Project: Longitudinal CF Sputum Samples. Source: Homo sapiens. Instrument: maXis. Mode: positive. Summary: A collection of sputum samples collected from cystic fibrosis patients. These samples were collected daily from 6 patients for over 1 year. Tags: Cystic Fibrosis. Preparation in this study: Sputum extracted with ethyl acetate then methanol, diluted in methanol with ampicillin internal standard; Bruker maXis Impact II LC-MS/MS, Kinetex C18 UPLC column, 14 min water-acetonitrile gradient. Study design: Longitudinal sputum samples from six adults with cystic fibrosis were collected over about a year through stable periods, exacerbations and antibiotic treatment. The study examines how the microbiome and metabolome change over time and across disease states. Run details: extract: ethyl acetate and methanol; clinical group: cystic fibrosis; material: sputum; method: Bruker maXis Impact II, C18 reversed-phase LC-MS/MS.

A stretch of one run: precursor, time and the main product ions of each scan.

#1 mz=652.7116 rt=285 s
120.084 / 171
200.140 / 132
229.158 / 1000
325.187 / 130
329.161 / 155
357.162 / 143
359.177 / 219
372.161 / 230
442.267 / 458
458.236 / 137
472.258 / 342
543.328 / 156
571.326 / 252
572.315 / 128

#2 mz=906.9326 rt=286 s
229.078 / 41
276.117 / 49
347.149 / 39
428.258 / 51
551.260 / 103
757.887 / 56
853.290 / 41
854.390 / 53
862.415 / 101
867.467 / 44
890.313 / 39
904.222 / 57
904.441 / 41
906.931 / 1000

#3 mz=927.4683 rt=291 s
117.059 / 89
231.171 / 96
366.140 / 95
462.247 / 95
610.332 / 96
689.341 / 119
753.054 / 96
790.353 / 92
868.824 / 115
908.223 / 94
921.984 / 124
923.008 / 1000
923.120 / 115
924.006 / 263

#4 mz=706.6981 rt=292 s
185.172 / 129
227.180 / 98
229.157 / 1000
230.152 / 82
300.191 / 104
345.164 / 228
448.204 / 106
508.208 / 83
527.912 / 74
550.765 / 98
596.394 / 86
604.354 / 80
680.083 / 73
697.720 / 75

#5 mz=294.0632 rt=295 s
123.001 / 86
128.065 / 110
129.072 / 151
158.977 / 1000
159.981 / 82
160.975 / 936
161.979 / 59
162.973 / 109
205.102 / 49

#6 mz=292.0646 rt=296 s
123.002 / 60
128.064 / 81
129.072 / 171
158.977 / 1000
159.981 / 76
160.975 / 601

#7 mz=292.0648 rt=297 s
123.002 / 64
128.064 / 77
129.072 / 132
158.978 / 1000
159.980 / 61
160.974 / 595

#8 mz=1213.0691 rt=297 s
275.037 / 1000
276.043 / 111
277.035 / 716
278.040 / 135
279.039 / 50
280.034 / 44
292.068 / 198
294.059 / 65
366.137 / 73
403.156 / 41
922.009 / 109
923.000 / 57
1020.352 / 44
1209.696 / 49

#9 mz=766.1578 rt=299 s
229.155 / 143
242.187 / 126
325.704 / 190
479.242 / 128
503.273 / 187
657.711 / 132
663.708 / 142
669.862 / 127
722.019 / 132
729.380 / 127
736.404 / 223
752.898 / 132
761.919 / 127
766.163 / 1000

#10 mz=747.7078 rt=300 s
159.074 / 143
229.062 / 133
246.091 / 382
315.113 / 203
333.124 / 258
435.179 / 138
481.194 / 138
605.552 / 210
606.541 / 209
660.362 / 135
660.855 / 185
703.371 / 142
741.709 / 260
747.705 / 1000

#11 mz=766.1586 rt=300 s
118.087 / 91
120.067 / 106
129.101 / 127
136.077 / 88
166.090 / 88
275.050 / 138
277.034 / 101
483.775 / 83
688.690 / 102
706.587 / 97
729.899 / 83
759.415 / 113
761.665 / 83
766.153 / 1000

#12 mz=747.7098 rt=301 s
104.056 / 167
229.063 / 152
246.090 / 430
333.121 / 257
462.177 / 72
480.188 / 90
660.353 / 94
703.370 / 188
704.371 / 79
741.378 / 78
741.697 / 162
742.033 / 131
742.365 / 105
747.709 / 1000

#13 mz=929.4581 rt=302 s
203.086 / 67
345.192 / 78
373.185 / 80
418.234 / 60
450.702 / 63
504.222 / 73
564.301 / 76
564.355 / 105
683.393 / 73
747.376 / 65
788.911 / 60
926.515 / 72
926.981 / 119
929.456 / 1000

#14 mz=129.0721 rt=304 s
79.052 / 156
99.023 / 203
101.043 / 307
102.050 / 304
103.058 / 630
126.048 / 959
127.059 / 1000

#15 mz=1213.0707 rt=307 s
275.039 / 1000
276.041 / 174
277.035 / 497
278.041 / 81
279.047 / 52
292.065 / 91
294.061 / 84
922.006 / 184
923.006 / 51

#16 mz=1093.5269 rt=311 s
165.013 / 47
345.177 / 49
654.242 / 70
840.845 / 55
841.524 / 50
885.448 / 80
913.047 / 60
998.401 / 56
1008.102 / 48
1017.118 / 48
1017.680 / 83
1042.188 / 52
1052.885 / 50
1093.520 / 1000

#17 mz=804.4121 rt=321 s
143.119 / 144
171.116 / 557
229.159 / 135
246.089 / 159
257.133 / 237
302.148 / 182
416.191 / 266
651.307 / 132
703.382 / 189
747.720 / 144
748.048 / 174
774.391 / 196
798.732 / 131
804.411 / 1000

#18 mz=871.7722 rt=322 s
166.091 / 43
175.093 / 53
203.090 / 50
260.101 / 125
345.194 / 43
373.187 / 189
504.229 / 87
505.236 / 77
660.877 / 75
785.402 / 45
865.762 / 45
866.084 / 43
869.392 / 48
871.773 / 1000

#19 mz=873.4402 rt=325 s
175.091 / 62
203.085 / 44
260.107 / 134
345.192 / 101
373.190 / 170
374.197 / 59
504.230 / 83
618.273 / 49
804.081 / 47
871.432 / 790
871.769 / 1000
873.438 / 54

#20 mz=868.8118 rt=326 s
143.122 / 161
175.091 / 312
203.085 / 244
260.107 / 598
345.196 / 1000
373.190 / 945
374.196 / 230
428.234 / 180
619.267 / 166
774.402 / 165
804.083 / 184
804.424 / 207
865.438 / 173
868.815 / 198

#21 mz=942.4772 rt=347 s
136.076 / 332
221.081 / 532
253.114 / 1000
254.118 / 425
453.231 / 302
490.789 / 320
514.812 / 323
580.960 / 329
704.409 / 323
737.354 / 385
778.460 / 354
835.275 / 360
911.798 / 400
940.054 / 480

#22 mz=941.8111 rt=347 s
167.093 / 225
205.122 / 235
226.038 / 183
253.117 / 1000
281.133 / 187
366.209 / 241
495.293 / 205
716.908 / 292
809.318 / 192
836.040 / 196
871.500 / 192
895.667 / 199
923.426 / 228
937.214 / 183

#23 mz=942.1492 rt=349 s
121.028 / 707
136.078 / 960
221.072 / 646
229.159 / 700
253.135 / 620
431.177 / 660
620.298 / 640
703.399 / 813
719.328 / 807
739.851 / 693
816.492 / 720
828.252 / 1000
880.690 / 733
911.797 / 927

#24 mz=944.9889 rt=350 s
137.080 / 271
153.062 / 238
225.087 / 276
237.095 / 236
627.526 / 236
705.865 / 293
756.862 / 287
819.956 / 293
863.796 / 238
888.399 / 268
941.215 / 325
942.239 / 263
942.364 / 350
944.985 / 1000

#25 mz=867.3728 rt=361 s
107.089 / 83
269.085 / 69
315.021 / 69
379.811 / 68
415.216 / 92
437.200 / 84
453.164 / 1000
454.163 / 180
455.172 / 185
546.962 / 83
570.157 / 71
603.542 / 117
840.724 / 66
861.141 / 79

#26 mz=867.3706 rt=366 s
453.166 / 1000
454.171 / 312
455.169 / 164
605.559 / 43

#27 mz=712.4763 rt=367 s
136.078 / 86
172.071 / 42
173.091 / 51
215.139 / 80
243.139 / 57
250.256 / 65
262.253 / 60
280.262 / 1000
281.264 / 156
378.193 / 53
437.190 / 195
515.136 / 41
573.187 / 43
681.352 / 45

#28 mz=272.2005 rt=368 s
130.069 / 98
154.944 / 46
158.062 / 95
159.070 / 1000
160.075 / 202
168.084 / 56
172.075 / 606
173.079 / 145
184.077 / 729
185.084 / 286
186.090 / 110
191.060 / 59
228.144 / 46
272.200 / 977

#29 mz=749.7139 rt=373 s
184.073 / 691
249.160 / 661
277.155 / 570
348.187 / 234
354.139 / 163
361.275 / 754
392.289 / 319
419.234 / 335
605.549 / 1000
606.552 / 561
609.511 / 195
611.531 / 244
746.599 / 217
747.616 / 243

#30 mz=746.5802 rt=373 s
136.079 / 237
137.082 / 50
161.093 / 58
184.074 / 1000
185.073 / 50
249.158 / 243
277.151 / 110
348.189 / 52
361.276 / 44
406.199 / 94
603.529 / 51
605.551 / 393
606.547 / 141
728.354 / 50

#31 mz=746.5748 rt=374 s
102.058 / 50
136.076 / 121
184.074 / 1000
185.073 / 66
186.077 / 52
249.164 / 103
267.274 / 53
278.154 / 54
317.692 / 49
550.258 / 50
603.546 / 60
605.553 / 502
606.550 / 215
607.556 / 79

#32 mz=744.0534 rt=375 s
136.079 / 83
184.075 / 1000
243.117 / 80
249.163 / 128
277.154 / 135
441.209 / 67
601.520 / 97
602.521 / 115
603.529 / 147
605.547 / 769
605.607 / 83
606.547 / 303
701.990 / 84
742.547 / 105

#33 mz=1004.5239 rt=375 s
104.059 / 141
136.078 / 299
267.116 / 185
283.131 / 685
414.168 / 1000
416.169 / 163
513.239 / 395
514.241 / 306
701.293 / 168
866.476 / 158
910.134 / 164
964.836 / 260
965.166 / 220
1004.512 / 288

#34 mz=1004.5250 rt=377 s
136.076 / 266
283.128 / 1000
284.131 / 241
295.107 / 144
343.195 / 226
396.156 / 171
414.168 / 954
415.168 / 245
513.237 / 357
701.306 / 133
910.145 / 178
964.833 / 194
965.158 / 138
1004.518 / 193

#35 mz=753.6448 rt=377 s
136.077 / 695
187.144 / 294
215.140 / 281
283.132 / 552
343.196 / 310
361.272 / 1000
363.287 / 258
387.289 / 276
390.271 / 252
392.288 / 290
393.296 / 218
611.556 / 238
612.539 / 247
613.553 / 259

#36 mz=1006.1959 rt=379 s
136.078 / 174
283.131 / 470
284.132 / 155
295.110 / 208
343.197 / 231
414.168 / 1000
415.170 / 276
513.237 / 337
514.235 / 151
867.141 / 129
867.796 / 149
964.836 / 119
965.498 / 138
1004.520 / 214

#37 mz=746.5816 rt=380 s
86.099 / 50
129.101 / 51
184.074 / 1000
185.080 / 67
265.252 / 57
603.538 / 73
604.532 / 44
605.549 / 484
606.550 / 139
607.545 / 46

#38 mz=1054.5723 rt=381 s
147.083 / 45
247.107 / 47
341.144 / 87
358.169 / 1000
359.172 / 180
471.254 / 137
471.339 / 58
584.361 / 58
810.541 / 53
835.941 / 42
914.685 / 47
1054.587 / 120

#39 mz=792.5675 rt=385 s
184.074 / 171
339.285 / 67
341.302 / 51
352.284 / 69
358.175 / 52
542.320 / 49
603.534 / 63
605.549 / 1000
606.551 / 592
607.557 / 119

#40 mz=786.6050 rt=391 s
184.075 / 345
337.277 / 42
339.285 / 41
603.532 / 240
604.531 / 137
605.549 / 1000
606.552 / 157
784.598 / 64

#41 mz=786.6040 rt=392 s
184.075 / 251
186.086 / 41
339.292 / 43
352.283 / 45
603.533 / 222
604.531 / 83
605.548 / 1000
606.547 / 59
786.597 / 172

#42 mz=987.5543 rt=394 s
173.136 / 111
212.113 / 89
258.151 / 84
313.269 / 210
358.173 / 1000
359.175 / 195
454.301 / 192
480.314 / 114
531.321 / 99
571.026 / 82
657.236 / 92
658.213 / 90
856.173 / 95
872.509 / 92

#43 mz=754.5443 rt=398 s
147.114 / 79
184.077 / 152
260.195 / 147
268.225 / 88
282.277 / 156
339.290 / 75
361.275 / 285
382.270 / 205
383.271 / 68
392.289 / 75
467.366 / 76
495.350 / 192
613.552 / 92
754.542 / 1000

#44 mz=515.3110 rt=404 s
104.110 / 475
313.273 / 93
459.247 / 1000
460.248 / 95
478.322 / 46
486.278 / 67
515.312 / 67

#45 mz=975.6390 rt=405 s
104.112 / 44
184.074 / 118
339.285 / 56
496.340 / 1000
497.340 / 176
498.349 / 84
518.314 / 43

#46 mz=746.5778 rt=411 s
184.075 / 1000
185.079 / 121
361.274 / 80
603.531 / 66
605.548 / 346
606.551 / 111

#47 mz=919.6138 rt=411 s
104.110 / 212
339.292 / 449
340.291 / 155
422.292 / 90
438.296 / 292
439.287 / 90
440.313 / 375
462.295 / 253
480.309 / 939
481.311 / 311
482.311 / 142
482.361 / 1000
483.360 / 284
504.346 / 120

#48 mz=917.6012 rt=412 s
104.112 / 64
284.297 / 49
339.291 / 308
340.292 / 57
438.299 / 307
439.302 / 81
462.298 / 137
463.307 / 54
480.306 / 673
481.311 / 143
482.358 / 1000
483.362 / 226

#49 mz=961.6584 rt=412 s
104.109 / 53
184.072 / 76
438.295 / 106
480.307 / 129
482.360 / 408
483.363 / 136
522.354 / 1000
523.358 / 375
524.360 / 94

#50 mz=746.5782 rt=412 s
184.075 / 1000
185.078 / 63
265.253 / 53
605.552 / 242
606.553 / 123
607.553 / 41

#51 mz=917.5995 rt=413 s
104.112 / 123
339.288 / 296
340.303 / 51
438.295 / 313
462.292 / 155
480.307 / 448
480.342 / 1000
481.345 / 298
482.268 / 90
482.357 / 850
483.364 / 277
544.330 / 220
545.336 / 82
655.572 / 73

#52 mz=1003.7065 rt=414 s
104.109 / 161
184.074 / 98
480.347 / 363
481.365 / 61
482.362 / 383
483.364 / 114
503.337 / 60
504.341 / 79
522.355 / 1000
523.357 / 291
544.344 / 235
545.358 / 51
1001.712 / 315
1003.708 / 174

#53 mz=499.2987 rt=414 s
104.111 / 656
109.104 / 114
184.075 / 1000
184.950 / 95
216.987 / 98
229.192 / 94
313.267 / 170
361.266 / 239
393.261 / 99
443.252 / 591
459.248 / 109
477.775 / 107
496.343 / 123
497.348 / 107

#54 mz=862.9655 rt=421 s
184.077 / 74
244.091 / 75
263.129 / 73
341.295 / 69
488.272 / 217
508.375 / 162
530.348 / 194
544.348 / 73
599.501 / 109
603.537 / 1000
604.537 / 429
605.541 / 311
606.542 / 117
860.915 / 69

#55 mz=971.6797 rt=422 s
464.313 / 98
465.316 / 41
506.318 / 80
508.276 / 113
508.375 / 1000
509.377 / 296
510.369 / 82
630.621 / 60
631.607 / 60

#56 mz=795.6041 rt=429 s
184.074 / 1000
185.075 / 59
605.546 / 41
606.549 / 260
607.559 / 194

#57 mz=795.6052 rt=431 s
184.074 / 1000
185.077 / 51
605.550 / 71
606.548 / 182
607.555 / 137
735.532 / 42

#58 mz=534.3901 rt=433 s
86.099 / 114
97.103 / 55
104.111 / 1000
105.119 / 68
123.089 / 50
125.001 / 249
125.045 / 42
126.004 / 47
181.028 / 57
184.074 / 985
185.074 / 86
186.079 / 46
197.087 / 70
534.386 / 565

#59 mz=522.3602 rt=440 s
98.988 / 61
104.108 / 127
151.112 / 64
151.156 / 64
184.073 / 1000
186.079 / 67
213.004 / 63
258.113 / 66
267.264 / 75
288.066 / 85
341.303 / 586
353.306 / 197
416.154 / 58
465.236 / 97

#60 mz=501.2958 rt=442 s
341.298 / 100
361.272 / 56
443.253 / 114
461.262 / 1000
461.359 / 53
462.263 / 136
477.222 / 58
